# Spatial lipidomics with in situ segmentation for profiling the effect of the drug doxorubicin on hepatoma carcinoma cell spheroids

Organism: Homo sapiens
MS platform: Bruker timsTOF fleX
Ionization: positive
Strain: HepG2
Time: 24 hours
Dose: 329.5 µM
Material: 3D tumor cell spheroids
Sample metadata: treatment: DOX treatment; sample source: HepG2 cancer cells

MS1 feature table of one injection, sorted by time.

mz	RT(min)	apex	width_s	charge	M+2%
247.085	1.49	4.1e3	1	1	-
250.916	1.49	6.7e3	1	-	-
433.233	1.50	5.5e3	0	1	-
274.270	1.50	3.9e3	1	-	-
497.982	1.50	5.6e3	0	1	14
245.041	1.50	4.0e3	0	-	-
357.973	1.51	1.1e4	0	1	62
375.983	1.51	5.8e3	0	1	12
247.085	1.51	4.3e3	0	1	-
570.918	1.51	1.0e4	1	-	-
587.921	1.51	5.6e3	1	-	-
250.916	1.51	3.8e3	1	-	-
433.233	1.52	5.9e3	1	-	-
274.270	1.52	4.8e3	0	-	-
570.918	1.52	1.3e4	0	1	9
357.973	1.52	9.1e3	0	1	75
587.921	1.52	7.3e3	0	1	-
375.983	1.52	5.7e3	0	1	12
497.982	1.52	5.6e3	0	-	-
247.084	1.52	4.9e3	0	1	-
723.934	1.52	4.1e3	0	1	-
383.949	1.52	4.1e3	1	-	-
569.911	1.52	3.8e3	1	-	-
365.013	1.52	4.7e3	0	1	-
365.013	1.53	6.4e3	0	-	-
245.041	1.54	4.3e3	1	-	-
570.918	1.54	1.2e4	1	1	10
357.973	1.54	8.7e3	1	1	63
587.921	1.54	7.0e3	1	1	11
375.983	1.54	5.5e3	1	-	-
497.982	1.54	4.5e3	1	1	-
247.085	1.54	3.8e3	1	1	-
274.270	1.54	4.2e3	1	-	-
433.233	1.54	7.4e3	1	-	-
357.973	1.55	1.0e4	1	1	-
250.916	1.55	6.5e3	1	-	-
433.233	1.55	7.3e3	0	1	-
570.918	1.55	1.2e4	1	1	8
587.921	1.55	7.6e3	1	-	-
359.972	1.55	6.5e3	1	-	-
375.983	1.55	6.5e3	1	1	-
497.982	1.55	5.2e3	1	-	-
723.934	1.55	4.9e3	1	1	13
719.940	1.55	4.6e3	1	1	23
274.270	1.55	3.8e3	1	-	-
250.915	1.56	7.6e3	0	-	-
267.918	1.56	4.2e3	0	-	-
344.964	1.56	2.0e4	1	1	-
357.972	1.56	8.1e3	1	-	-
359.972	1.56	4.3e3	1	-	-
497.981	1.57	3.8e3	1	-	-
570.918	1.57	7.8e3	1	-	-
433.233	1.57	6.4e3	1	1	-
433.233	1.57	8.5e3	1	1	-
274.270	1.57	8.2e3	1	1	-
360.701	1.57	1.8e4	1	-	-
246.806	1.57	1.1e4	1	-	-
364.810	1.57	1.0e4	0	-	-
610.610	1.57	9.6e3	1	-	-
494.715	1.57	7.8e3	0	-	-
250.916	1.57	5.4e3	1	1	-
452.726	1.57	4.3e3	1	-	-
337.824	1.57	4.1e3	1	1	-
380.820	1.57	4.1e3	0	-	-
386.812	1.57	3.9e3	0	-	-
357.973	1.58	8.9e3	1	1	66
570.918	1.58	8.7e3	1	1	11
247.085	1.58	5.0e3	1	1	-
375.983	1.58	5.8e3	1	1	10
497.981	1.58	4.9e3	1	1	16
587.920	1.58	4.8e3	1	1	-
365.013	1.59	7.0e3	0	1	-
347.002	1.59	3.9e3	0	-	-
344.965	1.59	1.3e4	0	1	-
273.035	1.60	2.2e4	0	1	-
433.233	1.60	7.0e3	0	1	-
357.973	1.60	3.8e3	0	-	-
433.233	1.61	7.1e3	0	1	-
570.918	1.61	7.5e3	0	1	-
497.981	1.61	5.1e3	0	-	-
587.921	1.61	4.9e3	0	-	-
587.921	1.62	6.1e3	1	1	-
570.918	1.62	9.4e3	1	-	-
357.973	1.62	8.9e3	1	1	83
274.270	1.62	6.1e3	0	1	-
375.983	1.62	6.0e3	1	1	11
257.041	1.63	4.0e3	0	1	-
247.084	1.63	3.9e3	1	-	-
357.973	1.64	1.2e4	0	-	-
433.233	1.64	7.5e3	1	-	-
359.972	1.64	7.2e3	0	1	-
375.983	1.64	6.9e3	0	1	-
274.270	1.64	6.6e3	0	1	-
497.982	1.64	6.4e3	0	1	13
587.921	1.64	5.8e3	1	-	-
245.040	1.64	4.8e3	0	-	-
379.978	1.64	4.1e3	0	-	-
360.959	1.64	3.8e3	0	-	-
247.085	1.64	5.5e3	0	1	-
250.916	1.64	5.2e3	1	-	-
433.233	1.65	1.8e4	1	1	10
421.233	1.65	3.8e3	1	1	-
250.915	1.65	5.7e3	0	-	-
570.918	1.65	1.7e4	1	1	-
357.973	1.65	1.3e4	1	1	73
587.921	1.65	1.1e4	1	-	-
375.983	1.65	7.0e3	1	-	-
497.981	1.65	6.1e3	1	1	-
247.084	1.65	5.9e3	1	-	-
723.935	1.65	5.5e3	1	1	-
569.911	1.65	4.6e3	1	-	-
719.940	1.65	4.1e3	1	-	-
777.853	1.65	3.8e3	1	1	24
357.973	1.66	1.0e4	1	-	-
359.972	1.66	6.9e3	1	1	-
375.983	1.66	5.8e3	1	1	-
497.982	1.66	5.0e3	1	-	-
274.270	1.66	5.0e3	1	-	-
247.085	1.66	4.9e3	1	-	-
383.949	1.66	4.4e3	1	1	10
245.041	1.66	4.3e3	1	-	-
570.918	1.67	1.2e4	1	1	-
587.921	1.67	6.7e3	1	1	-
381.813	1.67	2.1e4	1	-	-
250.916	1.67	4.6e3	0	-	-
723.934	1.67	4.2e3	1	-	-
274.270	1.68	4.1e3	1	1	-
357.973	1.68	1.1e4	1	1	-
375.983	1.68	6.9e3	1	1	-
247.084	1.68	5.7e3	1	-	-
497.982	1.68	5.4e3	1	1	15
383.949	1.68	4.8e3	1	-	-
433.233	1.68	4.1e3	1	1	-
570.918	1.69	1.6e4	1	1	8
587.921	1.69	8.4e3	1	1	-
723.935	1.69	5.5e3	1	1	-
777.853	1.69	5.0e3	0	1	17
719.940	1.69	3.7e3	1	1	31
359.972	1.69	6.9e3	1	1	-
569.911	1.69	4.6e3	1	-	-
247.084	1.69	5.3e3	0	1	-
365.012	1.70	5.7e3	0	1	-
570.918	1.70	1.5e4	0	1	-
587.921	1.70	9.3e3	0	1	9
723.934	1.70	6.1e3	0	1	-
777.853	1.70	5.3e3	0	1	20
569.911	1.70	4.1e3	0	-	-
357.973	1.70	7.8e3	0	-	-
359.972	1.70	6.2e3	0	-	-
433.233	1.70	5.0e3	0	1	-
375.983	1.70	4.6e3	0	-	-
274.270	1.70	4.4e3	0	-	-
497.981	1.70	4.2e3	0	-	-
274.270	1.71	6.3e3	0	-	-
247.085	1.71	4.0e3	1	-	-
587.920	1.71	5.8e3	1	-	-
723.934	1.71	4.3e3	1	1	17
250.916	1.71	4.6e3	0	-	-
383.949	1.71	4.2e3	0	-	-
433.233	1.72	1.0e4	1	-	-
274.270	1.72	5.9e3	1	1	-
375.983	1.72	5.3e3	2	1	-
570.918	1.73	1.4e4	1	1	7
587.920	1.73	7.7e3	1	1	9
777.853	1.73	5.1e3	1	1	27
723.934	1.73	4.9e3	1	1	-
365.013	1.73	1.1e4	0	1	-
347.003	1.73	5.7e3	0	1	-
364.005	1.73	4.1e3	1	-	-
250.916	1.73	5.3e3	0	-	-
245.041	1.73	3.7e3	1	-	-
359.972	1.73	6.0e3	2	-	-
247.084	1.73	4.5e3	1	-	-
357.973	1.74	9.2e3	2	1	-
497.982	1.74	4.8e3	2	-	-
250.915	1.74	5.6e3	1	-	-
497.982	1.75	4.3e3	1	-	-
274.270	1.76	5.2e3	0	-	-
570.918	1.77	8.1e3	0	-	-
357.973	1.77	6.6e3	0	-	-
359.972	1.77	4.7e3	0	1	-
587.921	1.77	4.5e3	0	-	-
375.983	1.77	4.0e3	0	-	-
359.972	1.78	4.4e3	1	-	-
570.918	1.79	7.9e3	1	1	-
357.973	1.79	7.7e3	0	-	-
359.972	1.79	4.7e3	0	-	-
587.921	1.79	4.7e3	1	1	-
375.983	1.79	4.4e3	1	-	-
497.982	1.79	3.9e3	1	1	-
433.233	1.79	8.5e3	1	1	-
274.270	1.79	6.1e3	0	-	-
247.085	1.79	4.3e3	1	1	-
357.973	1.80	9.5e3	0	-	-
570.918	1.80	8.1e3	0	1	-
375.983	1.80	5.7e3	0	1	-
359.972	1.80	5.3e3	0	-	-
587.921	1.80	4.9e3	0	-	-
497.981	1.80	4.6e3	0	-	-
247.085	1.80	3.9e3	0	-	-
